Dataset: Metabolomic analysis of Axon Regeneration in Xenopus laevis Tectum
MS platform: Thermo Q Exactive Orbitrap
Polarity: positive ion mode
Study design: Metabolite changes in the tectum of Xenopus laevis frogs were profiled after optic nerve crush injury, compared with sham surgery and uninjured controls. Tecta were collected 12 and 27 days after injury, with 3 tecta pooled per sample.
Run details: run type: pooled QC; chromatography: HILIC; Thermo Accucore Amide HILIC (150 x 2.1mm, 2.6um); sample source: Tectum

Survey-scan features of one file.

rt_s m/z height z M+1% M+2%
224 577.4122 6.4e4 - - -
224 178.1334 6.3e4 - - -
224 240.1434 5.5e4 - - -
224 385.3775 5.5e4 - - -
224 137.0648 5.2e4 - - -
225 703.5725 7.2e4 - - -
225 335.2449 6.7e4 - - -
227 709.4432 9.9e5 2 68 -
227 731.4562 8.7e5 - - -
227 687.4302 8.5e5 2 74 -
227 665.4171 7.9e5 - - -
227 171.1487 5.4e5 - - -
227 480.3069 4.4e5 - - -
227 482.3225 2.7e5 1 25 -
227 454.2913 2.5e5 - - -
227 184.0727 1.7e5 - - -
227 508.3242 1.6e5 3 74 -
227 836.5404 1.3e5 1 56 -
227 883.5292 1.2e5 - - -
227 732.9608 1.1e5 - - -
227 584.3544 1.0e5 2 48 -
227 504.2974 1.0e5 - - -
227 628.3805 9.8e4 2 58 -
227 529.3103 8.1e4 - - -
227 504.3069 7.2e4 - - -
227 101.1093 6.0e4 - - -
227 644.9085 5.9e4 - - -
227 116.1434 5.7e4 - - -
227 330.2992 5.7e4 - - -
227 363.2760 5.4e4 - - -
227 606.8690 5.4e4 - - -
228 86.0968 1.1e6 - - -
228 155.1174 3.1e5 - - -
228 127.1309 2.9e5 - - -
228 210.1482 1.8e5 - - -
228 620.4348 1.4e5 - - -
228 124.1119 1.3e5 - - -
228 571.3571 9.9e4 - - -
228 210.1595 8.1e4 - - -
228 312.2886 7.5e4 - - -
